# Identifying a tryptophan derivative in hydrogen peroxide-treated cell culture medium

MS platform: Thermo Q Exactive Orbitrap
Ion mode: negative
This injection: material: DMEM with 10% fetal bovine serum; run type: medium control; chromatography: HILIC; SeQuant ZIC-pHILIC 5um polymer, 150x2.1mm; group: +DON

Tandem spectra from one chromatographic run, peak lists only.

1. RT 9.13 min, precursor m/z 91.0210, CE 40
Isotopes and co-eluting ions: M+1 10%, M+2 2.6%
m/e|Abundance (%)
58.711|8
59.966|24
69.835|11
74.990|100
91.021|9

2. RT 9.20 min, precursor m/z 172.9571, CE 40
m/e|Abundance (%)
76.969|8
154.946|100
169.878|3
172.957|18

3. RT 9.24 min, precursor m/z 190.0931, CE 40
m/e|Abundance (%)
75.012|20
99.053|18
127.076|31
172.070|73
190.093|100

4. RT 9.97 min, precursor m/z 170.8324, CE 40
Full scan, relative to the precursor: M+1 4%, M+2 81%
m/e|Abundance (%)
84.066|5
107.102|5
157.134|6
170.833|100

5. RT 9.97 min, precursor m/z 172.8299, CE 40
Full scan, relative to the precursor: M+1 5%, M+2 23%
m/e|Abundance (%)
66.264|7
106.570|6
110.308|6
115.442|10
133.888|6
154.946|13
172.830|100

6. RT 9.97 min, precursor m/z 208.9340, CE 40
m/e|Abundance (%)
74.821|78
76.221|68
76.301|68
78.295|100
80.905|83
80.926|90

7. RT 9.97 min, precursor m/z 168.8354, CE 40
m/e|Abundance (%)
60.924|7
88.114|6
104.024|6
168.836|100

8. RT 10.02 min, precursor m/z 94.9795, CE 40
m/e|Abundance (%)
61.114|73
63.132|72
70.511|81
73.948|79
76.741|82
78.966|100

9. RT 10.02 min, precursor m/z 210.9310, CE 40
m/e|Abundance (%)
51.352|55
65.531|60
73.437|70
87.636|65
100.565|62
133.889|80
187.001|100

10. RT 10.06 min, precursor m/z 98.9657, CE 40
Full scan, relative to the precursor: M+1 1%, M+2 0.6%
m/e|Abundance (%)
56.408|83
67.555|94
69.839|100

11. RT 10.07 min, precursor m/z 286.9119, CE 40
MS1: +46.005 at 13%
m/e|Abundance (%)
58.065|65
61.901|66
108.878|73
187.007|100
199.132|73
226.272|75

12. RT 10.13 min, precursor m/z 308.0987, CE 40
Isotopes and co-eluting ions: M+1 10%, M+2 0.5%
m/e|Abundance (%)
53.019|44
193.135|46
202.050|47
209.933|41
223.121|59
223.143|100

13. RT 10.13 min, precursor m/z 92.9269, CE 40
m/e|Abundance (%)
57.094|60
69.811|59
77.459|54
86.751|54
88.059|48
92.927|100

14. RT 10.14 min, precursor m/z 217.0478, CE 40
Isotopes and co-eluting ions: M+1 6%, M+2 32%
m/e|Abundance (%)
53.074|77
53.369|84
57.775|72
123.711|100
173.331|82

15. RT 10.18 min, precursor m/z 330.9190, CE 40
m/e|Abundance (%)
81.906|82
82.867|83
160.013|82
226.281|86
249.200|100

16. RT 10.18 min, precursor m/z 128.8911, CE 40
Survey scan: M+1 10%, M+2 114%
m/e|Abundance (%)
55.091|14
79.572|14
87.528|13
128.891|100

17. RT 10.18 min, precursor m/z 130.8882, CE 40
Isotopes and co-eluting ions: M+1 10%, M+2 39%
m/e|Abundance (%)
57.171|11
62.090|9
69.970|11
102.198|9
123.365|14
130.888|100

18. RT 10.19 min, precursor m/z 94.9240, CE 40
m/e|Abundance (%)
52.218|6
62.680|6
68.400|6
76.969|100
78.703|7
94.924|11

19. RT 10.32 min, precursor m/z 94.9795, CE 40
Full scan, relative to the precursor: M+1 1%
m/e|Abundance (%)
62.680|3
66.149|3
69.705|3
76.969|100
78.260|3
78.294|3
94.979|45

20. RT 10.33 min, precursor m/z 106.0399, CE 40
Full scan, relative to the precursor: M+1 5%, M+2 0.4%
m/e|Abundance (%)
54.452|70
72.589|80
74.715|75
106.040|100

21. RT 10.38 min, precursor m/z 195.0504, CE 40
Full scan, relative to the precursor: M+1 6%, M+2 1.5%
m/e|Abundance (%)
51.894|36
61.057|33
75.007|82
128.024|34
151.080|33
157.140|32
195.050|100

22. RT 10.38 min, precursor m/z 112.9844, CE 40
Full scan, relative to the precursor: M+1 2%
m/e|Abundance (%)
63.063|9
65.297|9
68.995|100
97.339|9

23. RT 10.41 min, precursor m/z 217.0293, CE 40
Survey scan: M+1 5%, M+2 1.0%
m/e|Abundance (%)
88.388|100
98.333|68
133.890|81

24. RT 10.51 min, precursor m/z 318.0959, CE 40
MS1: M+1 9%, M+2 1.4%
m/e|Abundance (%)
78.295|23
80.014|25
81.667|23
88.389|25
110.460|27
133.888|35
219.392|100
279.343|28

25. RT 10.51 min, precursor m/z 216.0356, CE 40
m/e|Abundance (%)
64.145|71
64.560|93
79.236|91
88.384|100
88.389|97
115.444|93

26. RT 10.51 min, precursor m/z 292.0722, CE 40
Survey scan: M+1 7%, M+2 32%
m/e|Abundance (%)
54.333|32
56.046|29
61.973|37
218.611|93
218.637|100

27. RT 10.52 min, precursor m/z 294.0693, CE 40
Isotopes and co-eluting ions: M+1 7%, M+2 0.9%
m/e|Abundance (%)
157.129|78
170.873|80
174.976|79
187.004|83
226.263|100

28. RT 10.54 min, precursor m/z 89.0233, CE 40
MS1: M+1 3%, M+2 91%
m/e|Abundance (%)
51.274|85
68.241|79
71.844|100

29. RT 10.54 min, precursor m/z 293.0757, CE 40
m/e|Abundance (%)
51.346|21
56.419|25
56.776|21
63.118|21
70.082|21
157.129|27
187.000|31
217.501|56
217.527|100

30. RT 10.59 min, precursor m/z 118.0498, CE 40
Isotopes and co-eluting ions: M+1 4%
m/e|Abundance (%)
72.008|40
74.023|100
78.638|16
79.251|16
79.578|16

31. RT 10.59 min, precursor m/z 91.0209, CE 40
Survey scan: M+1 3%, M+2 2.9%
m/e|Abundance (%)
52.205|13
59.966|16
74.990|100
76.225|11

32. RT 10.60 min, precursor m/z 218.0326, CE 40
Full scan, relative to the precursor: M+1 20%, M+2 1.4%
m/e|Abundance (%)
54.559|80
57.286|96
65.454|77
75.229|82
153.967|87
157.641|100
159.038|99

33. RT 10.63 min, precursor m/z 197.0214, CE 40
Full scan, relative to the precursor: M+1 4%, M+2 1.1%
m/e|Abundance (%)
78.958|89
122.984|31
152.995|100
197.022|21

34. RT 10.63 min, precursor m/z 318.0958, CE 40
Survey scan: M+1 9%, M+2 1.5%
m/e|Abundance (%)
78.751|15
82.285|15
104.339|14
135.179|17
169.082|14
216.450|100
216.476|37
241.609|20
245.893|16

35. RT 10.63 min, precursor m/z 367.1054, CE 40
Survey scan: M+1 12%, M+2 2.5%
m/e|Abundance (%)
53.573|11
55.656|12
216.458|100
286.820|15

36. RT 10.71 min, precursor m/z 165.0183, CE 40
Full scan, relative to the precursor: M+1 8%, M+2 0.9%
m/e|Abundance (%)
56.567|6
62.680|6
121.029|100
165.019|11

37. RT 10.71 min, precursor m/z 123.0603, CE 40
m/e|Abundance (%)
59.065|34
77.027|100
104.790|36

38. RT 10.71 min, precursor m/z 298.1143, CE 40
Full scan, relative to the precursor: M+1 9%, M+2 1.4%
m/e|Abundance (%)
62.679|12
69.171|12
72.648|14
75.084|15
113.246|13
115.446|14
161.858|14
217.444|100
220.715|13
239.779|14
270.511|14

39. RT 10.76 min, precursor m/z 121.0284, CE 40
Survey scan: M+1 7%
m/e|Abundance (%)
69.837|82
76.956|79
88.387|100
91.815|76
121.028|100

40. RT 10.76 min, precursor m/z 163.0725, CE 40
m/e|Abundance (%)
64.913|9
100.055|36
118.079|9
133.883|9
133.894|9
145.049|28
145.061|14
163.072|100

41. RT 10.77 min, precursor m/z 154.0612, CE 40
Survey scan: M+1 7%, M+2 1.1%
m/e|Abundance (%)
63.754|15
70.348|14
72.301|14
93.045|45
113.396|12
137.034|43
149.548|15
154.061|100

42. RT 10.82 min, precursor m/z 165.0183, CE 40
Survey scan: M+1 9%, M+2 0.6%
m/e|Abundance (%)
69.913|21
79.956|50
122.032|100
157.127|20

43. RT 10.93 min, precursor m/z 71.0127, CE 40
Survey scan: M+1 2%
m/e|Abundance (%)
51.836|93
56.568|100
56.999|89

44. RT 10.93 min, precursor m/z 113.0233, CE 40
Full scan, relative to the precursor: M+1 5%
m/e|Abundance (%)
68.995|100
88.352|28
101.158|40
107.425|30
110.087|31

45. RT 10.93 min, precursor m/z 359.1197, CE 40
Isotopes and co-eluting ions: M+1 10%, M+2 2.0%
m/e|Abundance (%)
52.578|10
62.679|12
75.818|10
115.441|11
124.226|10
160.038|10
185.723|11
216.542|100
303.651|15
328.466|11

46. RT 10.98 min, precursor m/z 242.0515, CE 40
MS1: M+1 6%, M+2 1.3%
m/e|Abundance (%)
60.853|18
69.836|21
72.976|17
115.443|18
203.727|17
216.918|46
216.945|100

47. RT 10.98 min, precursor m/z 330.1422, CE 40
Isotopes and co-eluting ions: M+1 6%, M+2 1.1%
m/e|Abundance (%)
52.602|14
55.287|14
69.085|13
83.490|12
115.445|14
197.295|12
216.926|100
226.274|14

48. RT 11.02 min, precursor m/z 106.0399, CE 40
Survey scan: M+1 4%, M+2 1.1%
m/e|Abundance (%)
63.411|47
65.013|100

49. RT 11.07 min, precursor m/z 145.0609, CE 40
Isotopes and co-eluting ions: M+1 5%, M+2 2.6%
m/e|Abundance (%)
74.024|27
77.004|23
122.936|25
124.035|24
127.050|100
128.034|35
145.061|52

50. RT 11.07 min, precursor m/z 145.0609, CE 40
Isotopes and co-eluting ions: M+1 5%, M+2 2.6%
m/e|Abundance (%)
53.562|31
53.627|31
94.769|32
94.779|29
110.036|41
128.047|100
133.887|38

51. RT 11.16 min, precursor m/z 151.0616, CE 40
m/e|Abundance (%)
50.010|7
106.068|100
133.051|40
151.062|35

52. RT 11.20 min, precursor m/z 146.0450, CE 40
m/e|Abundance (%)
102.055|100
128.034|42
128.046|35
146.045|19

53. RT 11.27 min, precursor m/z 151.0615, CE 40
m/e|Abundance (%)
72.073|4
75.081|4
107.065|100
123.874|4
134.048|60

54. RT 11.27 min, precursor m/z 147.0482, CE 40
m/e|Abundance (%)
103.052|58
103.058|100
104.673|24
129.039|25

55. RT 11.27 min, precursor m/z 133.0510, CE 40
m/e|Abundance (%)
51.577|27
61.504|28
79.175|26
92.152|25
99.229|24
100.564|31
115.136|28
133.051|100

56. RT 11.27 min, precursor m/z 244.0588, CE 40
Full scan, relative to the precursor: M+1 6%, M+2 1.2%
m/e|Abundance (%)
59.605|23
219.538|100

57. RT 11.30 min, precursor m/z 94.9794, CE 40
m/e|Abundance (%)
65.398|5
72.936|6
78.958|100

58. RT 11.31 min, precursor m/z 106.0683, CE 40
m/e|Abundance (%)
50.613|42
65.013|56
78.810|46
106.069|100

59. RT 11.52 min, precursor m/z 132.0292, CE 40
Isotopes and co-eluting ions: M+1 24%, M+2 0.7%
m/e|Abundance (%)
57.193|23
57.198|22
62.274|22
62.470|24
62.713|29
64.949|24
67.508|29
69.838|23
88.039|100
100.565|26
122.046|24

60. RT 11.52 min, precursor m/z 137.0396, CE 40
m/e|Abundance (%)
74.023|18
75.060|5
92.046|100
119.016|21
119.029|6
137.039|32

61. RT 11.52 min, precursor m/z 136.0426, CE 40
m/e|Abundance (%)
59.979|14
74.023|19
91.049|100
119.016|33
136.043|30

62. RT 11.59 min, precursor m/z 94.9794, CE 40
m/e|Abundance (%)
76.969|100
94.980|46

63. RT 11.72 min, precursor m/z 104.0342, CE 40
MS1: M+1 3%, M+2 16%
m/e|Abundance (%)
72.008|48
74.024|100
79.092|10
104.034|26

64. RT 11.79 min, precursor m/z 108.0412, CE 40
m/e|Abundance (%)
58.769|17
75.012|47
77.027|100
100.564|25

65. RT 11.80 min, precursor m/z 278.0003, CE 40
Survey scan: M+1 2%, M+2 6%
m/e|Abundance (%)
55.369|28
61.838|26
62.678|30
66.332|26
100.564|23
169.769|23
169.786|29
217.786|100
217.813|70

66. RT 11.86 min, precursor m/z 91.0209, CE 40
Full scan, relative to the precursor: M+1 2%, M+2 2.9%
m/e|Abundance (%)
50.993|11
59.966|20
74.990|100
75.961|19
91.021|18

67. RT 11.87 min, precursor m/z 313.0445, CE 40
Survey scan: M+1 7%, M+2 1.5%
m/e|Abundance (%)
65.039|13
98.135|11
130.009|13
133.884|12
217.180|100
219.840|14
226.260|20
279.351|13

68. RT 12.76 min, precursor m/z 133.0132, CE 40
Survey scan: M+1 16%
m/e|Abundance (%)
71.013|75
76.926|26
94.947|24
115.003|100
124.901|21

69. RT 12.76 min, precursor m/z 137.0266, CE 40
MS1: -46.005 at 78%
m/e|Abundance (%)
61.997|16
74.023|62
119.016|100
137.027|26

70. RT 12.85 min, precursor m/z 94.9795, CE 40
m/e|Abundance (%)
76.969|100
94.979|48

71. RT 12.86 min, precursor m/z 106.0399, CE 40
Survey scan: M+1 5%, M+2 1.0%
m/e|Abundance (%)
61.368|17
62.677|22
78.957|20
100.567|25
106.040|100

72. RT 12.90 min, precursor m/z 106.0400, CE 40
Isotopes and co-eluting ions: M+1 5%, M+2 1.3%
m/e|Abundance (%)
56.568|32
57.168|31
65.013|100
75.992|28
82.701|26
88.386|32
93.926|26

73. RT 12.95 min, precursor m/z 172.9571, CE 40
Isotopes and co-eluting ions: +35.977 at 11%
m/e|Abundance (%)
76.969|7
133.885|3
154.946|100
172.957|17

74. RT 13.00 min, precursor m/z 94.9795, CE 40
m/e|Abundance (%)
51.727|5
52.045|5
78.958|100
90.329|6
